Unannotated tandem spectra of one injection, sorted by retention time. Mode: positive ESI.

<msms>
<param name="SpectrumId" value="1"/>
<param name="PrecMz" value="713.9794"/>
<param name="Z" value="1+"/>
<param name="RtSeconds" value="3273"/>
<mzs>604.1530 589.9180 576.8630 562.8071 547.9540 540.8960 536.0161 524.9061 512.8870 512.4420 508.8670 494.0781 481.9710 470.8300 466.7950 465.8270 439.8160 438.7161 424.7880 397.7770 382.8290 354.7420</mzs>
<intensities>44 14 58 15 14 36 8 12 34 8 82 18 28 18 47 12 24 10 100 26 64 44</intensities>
</msms>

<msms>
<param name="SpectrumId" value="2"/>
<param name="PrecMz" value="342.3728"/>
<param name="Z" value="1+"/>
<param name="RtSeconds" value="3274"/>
<mzs>326.1670 325.8280 325.1620 324.7010 285.2121 282.3060 270.7141 232.2580 119.0000 113.9930 109.1331 102.1210 101.1050 99.9850 98.9670 91.0880 88.1080 81.9661 73.0280 72.0130 68.9880 56.9570</mzs>
<intensities>7 9 7 8 9 7 6 6 7 7 8 14 9 36 100 15 26 7 21 12 8 41</intensities>
</msms>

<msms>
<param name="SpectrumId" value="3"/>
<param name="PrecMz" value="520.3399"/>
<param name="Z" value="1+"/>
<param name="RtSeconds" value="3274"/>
<mzs>502.3920 485.1090 460.2521 383.2190 359.7740 359.0831 323.0800 319.2130 300.1200 299.1600 298.2151 284.2650 281.9830 281.0891 264.0741 184.1040 160.1380 148.9620 133.0101 104.1240 91.0650 85.0380</mzs>
<intensities>5 6 6 12 7 7 5 7 30 26 6 8 7 8 10 100 10 9 6 52 6 7</intensities>
</msms>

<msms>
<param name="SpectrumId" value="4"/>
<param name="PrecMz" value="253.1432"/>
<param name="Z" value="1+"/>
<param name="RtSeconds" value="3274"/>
<mzs>253.1430 228.9450 225.1491 197.1400 179.1471 155.0630 151.0731 141.0900 133.0480 123.1430 119.1320 109.0200 98.9620 97.0170 95.0820 85.0510 83.0141 80.9540 70.9931 68.9690 59.0260 56.9411</mzs>
<intensities>95 27 13 82 25 11 13 61 11 26 21 24 100 25 30 17 13 18 13 20 19 69</intensities>
</msms>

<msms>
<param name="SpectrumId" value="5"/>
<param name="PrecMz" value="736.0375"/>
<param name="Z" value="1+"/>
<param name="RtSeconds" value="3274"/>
<mzs>659.0860 658.7750 621.7950 620.0360 584.9530 553.0070 537.9871 525.8970 511.0010 483.7751 468.7720 441.7000 440.8761 426.8800 425.7640 400.9061 399.7310 384.6950 356.7061 102.1111 88.0730 74.0260</mzs>
<intensities>19 10 7 11 43 100 7 39 56 10 30 7 7 33 6 8 10 17 19 39 14 20</intensities>
</msms>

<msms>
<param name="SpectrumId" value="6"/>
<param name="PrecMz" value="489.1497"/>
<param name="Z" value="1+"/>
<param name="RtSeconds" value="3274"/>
<mzs>446.8050 433.2730 418.9091 411.0270 402.0001 401.3791 400.8700 377.0881 358.9761 327.2770 295.0740 291.3360 252.9620 225.0480 123.1290 118.9270 105.0280 102.0550 95.0190 88.0550 73.9991 72.9001</mzs>
<intensities>12 8 63 49 11 19 18 13 10 10 8 14 8 13 30 12 100 8 13 16 59 20</intensities>
</msms>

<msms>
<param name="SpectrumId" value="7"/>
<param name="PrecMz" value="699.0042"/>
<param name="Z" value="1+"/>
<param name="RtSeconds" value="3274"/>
<mzs>634.9991 588.9430 557.0291 532.8541 472.7191 445.0490 370.0700 369.1951 313.3710 299.9940 298.9150 295.9970 295.1380 239.9870 238.9660 226.9371 225.9671 225.0160 221.9320 220.9830 167.0701 148.9451</mzs>
<intensities>28 32 40 14 14 14 34 21 15 30 68 34 100 47 94 15 35 78 25 73 52 41</intensities>
</msms>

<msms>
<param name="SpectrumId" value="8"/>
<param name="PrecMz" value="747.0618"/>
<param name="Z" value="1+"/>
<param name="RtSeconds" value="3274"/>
<mzs>687.2640 623.3810 622.8530 572.6940 562.9811 542.2200 541.8521 529.2470 528.7300 514.8610 513.7610 472.7910 466.7030 458.0320 457.2460 455.7170 451.8550 403.6880 379.9900 287.2210 184.0931 88.0760</mzs>
<intensities>22 35 23 15 23 18 48 14 17 18 22 16 18 14 20 18 21 23 15 18 15 100</intensities>
</msms>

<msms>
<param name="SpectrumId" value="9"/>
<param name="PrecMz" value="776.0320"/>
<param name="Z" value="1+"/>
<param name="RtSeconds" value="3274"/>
<mzs>717.9740 608.1210 607.7750 593.9811 580.8990 544.6530 544.0270 528.9310 517.1310 516.7051 512.8101 485.7750 474.9810 470.7730 443.7531 429.0390 428.6630 402.7041 401.8930 387.0290 386.6781 102.1260</mzs>
<intensities>60 59 19 56 40 70 23 22 24 37 96 28 19 100 45 33 55 34 21 30 23 66</intensities>
</msms>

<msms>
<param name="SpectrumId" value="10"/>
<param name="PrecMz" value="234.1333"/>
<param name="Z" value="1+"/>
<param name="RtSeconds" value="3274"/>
<mzs>217.0020 216.0731 206.2520 199.0810 187.9500 177.8470 174.0410 173.0420 163.0841 160.0990 154.9700 146.9470 133.0661 128.9610 111.0680 100.9990 89.0820 82.9720 71.0461 56.9770 55.0070 44.9220</mzs>
<intensities>100 7 6 11 4 12 7 98 4 4 74 10 5 9 59 12 20 12 6 9 23 19</intensities>
</msms>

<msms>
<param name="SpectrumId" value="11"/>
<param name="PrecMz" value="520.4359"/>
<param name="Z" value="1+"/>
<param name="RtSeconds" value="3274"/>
<mzs>502.8660 502.3820 433.6911 416.0110 383.2971 299.9250 299.1280 283.9290 282.0750 265.9561 264.2241 242.0321 238.9390 226.1250 222.9631 183.9740 158.8700 104.0370 88.1230 86.0081 74.0340 59.9800</mzs>
<intensities>7 26 11 9 11 24 11 9 7 7 17 7 6 6 6 100 7 77 49 16 10 8</intensities>
</msms>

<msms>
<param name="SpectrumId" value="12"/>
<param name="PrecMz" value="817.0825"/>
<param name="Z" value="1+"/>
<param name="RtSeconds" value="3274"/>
<mzs>763.6080 616.8250 609.0181 551.9560 547.0201 535.8931 525.9300 525.2120 509.9411 499.1571 470.9400 467.7681 425.8281 423.5091 399.9740 399.4041 383.8050 383.4450 355.7650 185.1660 184.0650 97.0231</mzs>
<intensities>15 21 12 21 11 17 12 15 50 26 12 23 25 22 26 17 40 20 28 20 100 13</intensities>
</msms>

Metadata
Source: Homo sapiens
Mass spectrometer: Orbitrap Eclipse
Study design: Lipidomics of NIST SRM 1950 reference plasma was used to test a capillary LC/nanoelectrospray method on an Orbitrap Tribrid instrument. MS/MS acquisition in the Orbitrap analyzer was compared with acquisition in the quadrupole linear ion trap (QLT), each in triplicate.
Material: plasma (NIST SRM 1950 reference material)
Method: MS/MS in quadrupole linear ion trap
Data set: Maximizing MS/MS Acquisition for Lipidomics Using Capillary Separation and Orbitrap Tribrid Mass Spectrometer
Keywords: lipidomics, nanoLC, tribrid instrument
